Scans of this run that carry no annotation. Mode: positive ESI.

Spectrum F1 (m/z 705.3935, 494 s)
strong (>30%): 705.383
medium (5-30%): 585.433
weak (<5%): 142.942 195.064 227.200 239.086 243.115 265.101 283.115 287.146 331.171 365.136 366.138 586.435 587.439 601.427 602.444 603.443 604.450 605.453 625.425 626.497

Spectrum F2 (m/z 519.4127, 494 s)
strong (>30%): 311.295 510.893 511.392 513.372
medium (5-30%): 115.111 117.092 173.155 214.152 231.194 233.175 243.179 269.721 298.745 301.219 308.245 312.291 328.263 429.272 505.410 511.900 512.909 513.872

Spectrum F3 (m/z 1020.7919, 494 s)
strong (>30%): 115.113 173.155 231.193 289.240 465.344 1003.755 1004.745
medium (5-30%): 101.100 121.102 174.160 175.127 195.173 205.126 291.212 298.742 366.228 423.347 483.330 797.971 831.771 927.607 1005.774

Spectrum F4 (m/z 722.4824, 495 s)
strong (>30%): 642.515 643.518
medium (5-30%): 227.203 255.228 343.319 343.755 625.486 626.514 644.519 647.468 722.482
weak (<5%): 151.978 155.137 177.116 261.099 261.144 270.711 337.105 369.943 435.280 639.435 716.458

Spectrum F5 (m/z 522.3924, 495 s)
strong (>30%): 173.155 510.893 511.396 513.368 513.874 519.406 519.907 522.386
medium (5-30%): 115.111 174.159 175.134 214.156 231.196 233.173 243.176 269.718 272.196 311.292 511.893 512.399 514.375 520.407

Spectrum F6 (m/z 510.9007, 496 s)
strong (>30%): 115.112 117.092 173.154 231.196 233.175 269.717 347.281 508.400 509.400 510.893
medium (5-30%): 115.075 143.105 214.158 243.169 270.219 272.199 289.239 298.738 301.218 405.319 406.326 463.364

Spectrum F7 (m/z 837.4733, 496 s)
strong (>30%): 717.513 837.462
medium (5-30%): 327.146 718.525 735.525 736.529 737.536 749.413
weak (<5%): 151.030 227.203 233.209 243.174 269.711 351.093 565.411 719.511 719.548 738.528 738.545 757.566 835.048 835.620

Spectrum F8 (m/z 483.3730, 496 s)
strong (>30%): 481.362
medium (5-30%): 125.062 129.053 175.131 225.221 240.155 329.191 338.249 340.802 369.274 434.286 434.816 435.222 435.373 439.267 463.397 464.363 467.377 480.260 480.346 480.411
weak (<5%): 313.290

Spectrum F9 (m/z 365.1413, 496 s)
strong (>30%): 365.137
weak (<5%): 111.126 111.968 135.068 143.088 165.162 167.179 243.099 285.138 318.093 335.872 351.089

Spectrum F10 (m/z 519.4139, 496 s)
strong (>30%): 173.154 510.893 511.394 513.370 519.407
medium (5-30%): 115.113 117.091 174.158 175.134 214.155 231.196 233.175 243.176 269.720 270.220 272.199 298.741 301.219 511.895 512.395 513.871 514.376

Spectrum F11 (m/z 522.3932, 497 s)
strong (>30%): 173.155 510.894 511.396 513.370 513.871 519.406 519.907 522.386
medium (5-30%): 115.113 117.092 214.155 231.196 233.176 243.177 269.719 272.198 289.239 301.220 511.895 512.397 514.374 520.409

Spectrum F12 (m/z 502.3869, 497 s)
strong (>30%): 115.113 117.092 173.154 174.157 175.133 229.143 233.175 291.219 499.393 500.404
medium (5-30%): 173.116 176.138 230.149 231.199 234.179 309.234 313.275 320.235 349.259 407.303 465.345 467.371

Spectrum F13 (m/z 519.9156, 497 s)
strong (>30%): 173.155 510.894 511.395 513.371
medium (5-30%): 115.112 117.091 214.155 231.196 233.174 243.176 269.719 270.220 272.195 298.740 301.218 327.761 405.323 511.895 513.873
weak (<5%): 185.133 251.187 514.376

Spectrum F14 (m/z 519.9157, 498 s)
strong (>30%): 173.154 510.892 511.393 513.370
medium (5-30%): 115.112 117.091 175.134 214.155 231.196 233.176 243.177 269.721 272.198 289.239 298.741 299.244 301.219 327.760 511.894 512.396 513.872 514.373

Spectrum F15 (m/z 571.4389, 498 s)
strong (>30%): 144.074 562.914 563.420 563.919 565.396 569.443
medium (5-30%): 111.078 124.082 133.083 141.114 157.087 177.109 226.957 294.213 297.242 317.710 339.181 355.270 432.332 439.259 519.410 569.407

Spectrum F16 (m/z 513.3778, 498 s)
strong (>30%): 115.111 117.092 173.153 175.132 231.196 233.174
medium (5-30%): 145.122 157.117 159.138 174.158 185.135 214.152 232.197 251.188 272.198 289.237 291.217 298.735 347.281 349.259 405.321 429.289

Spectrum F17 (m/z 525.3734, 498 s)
strong (>30%): 513.874 521.884 522.386 522.887
medium (5-30%): 115.112 117.091 173.153 174.158 185.133 214.155 231.193 233.173 243.176 272.199 272.697 301.719 330.743 513.369 514.371 523.387
weak (<5%): 273.207 514.872

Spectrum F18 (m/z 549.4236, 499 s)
strong (>30%): 133.086 341.298 540.901 541.403 541.910 543.373
medium (5-30%): 125.096 131.070 173.156 194.956 195.106 209.043 210.114 228.127 283.180 340.721 415.752 418.240 467.409 517.398 529.396 542.895

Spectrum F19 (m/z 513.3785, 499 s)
strong (>30%): 117.092 173.154 231.195 233.174
medium (5-30%): 115.113 157.120 159.140 174.159 175.135 176.136 177.091 185.134 193.145 214.154 232.200 255.159 289.236 291.219 311.220 313.206 445.315 511.395

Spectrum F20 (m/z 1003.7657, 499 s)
strong (>30%): 173.154 231.197 289.237
medium (5-30%): 101.098 115.112 174.156 175.132 231.161 232.201 233.175 234.172 247.199 249.204 249.235 283.260 290.242 291.211 347.279 349.251 405.317 541.407 698.516

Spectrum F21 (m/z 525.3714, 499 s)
strong (>30%): 173.154 513.872 521.884 522.385 522.888
medium (5-30%): 115.112 117.093 185.137 214.155 231.197 243.176 272.196 289.234 301.216 301.718 513.373 514.376 514.876 518.893 519.394 523.337 523.389

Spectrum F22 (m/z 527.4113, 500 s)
strong (>30%): 518.887 524.359 524.864 525.365
medium (5-30%): 133.087 519.391 519.892 521.370 521.867 524.786 525.866
weak (<5%): 102.069 142.091 173.154 177.115 222.149 229.143 274.193 339.346 493.387 520.425 521.514

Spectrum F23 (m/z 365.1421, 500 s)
strong (>30%): 127.079 241.200 243.100 287.004 363.289

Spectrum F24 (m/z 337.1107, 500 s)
strong (>30%): 127.079 155.102 263.063 322.201

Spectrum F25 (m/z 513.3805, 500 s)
strong (>30%): 173.154 185.134 231.195
medium (5-30%): 101.095 105.038 115.075 115.113 117.092 133.089 174.156 175.134 214.154 233.173 234.175 243.179 289.236 307.251 429.285 449.336 465.344 482.372 510.339

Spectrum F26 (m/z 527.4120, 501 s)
strong (>30%): 518.890 524.362 524.864 525.360 527.407
medium (5-30%): 109.100 133.086 229.144 274.183 283.228 339.293 358.282 449.227 493.386 494.396 519.394 519.888 521.360 524.584 525.280 525.416 525.867

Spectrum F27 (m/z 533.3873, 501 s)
strong (>30%): 533.382
medium (5-30%): 101.094 141.115 143.086 148.930 166.093 171.070 209.032 217.196 241.071 269.297 274.167 341.279 358.293 397.413 514.275 521.869
weak (<5%): 530.385

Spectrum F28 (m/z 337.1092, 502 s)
strong (>30%): 337.107
medium (5-30%): 106.061 107.967 134.097 182.157 183.114 199.115 255.206 299.223

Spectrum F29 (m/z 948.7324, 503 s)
strong (>30%): 948.719
medium (5-30%): 533.371 931.689 933.694
weak (<5%): 115.109 228.214 269.718 313.282 364.229 393.203 443.276 471.195 528.895 530.355 688.859 718.231 749.407 831.960 863.934 882.740 943.934 944.600

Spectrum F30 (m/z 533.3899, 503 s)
strong (>30%): 110.105 115.075 121.100 141.109 143.105 173.167 177.177 201.111 205.112 223.131 230.249 259.182 300.266 311.285 340.294 385.151 398.269 406.244 419.392

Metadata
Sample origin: Homo sapiens
MS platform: maXis
Preparation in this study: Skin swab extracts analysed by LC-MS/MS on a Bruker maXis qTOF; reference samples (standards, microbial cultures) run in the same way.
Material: skin swab
Title: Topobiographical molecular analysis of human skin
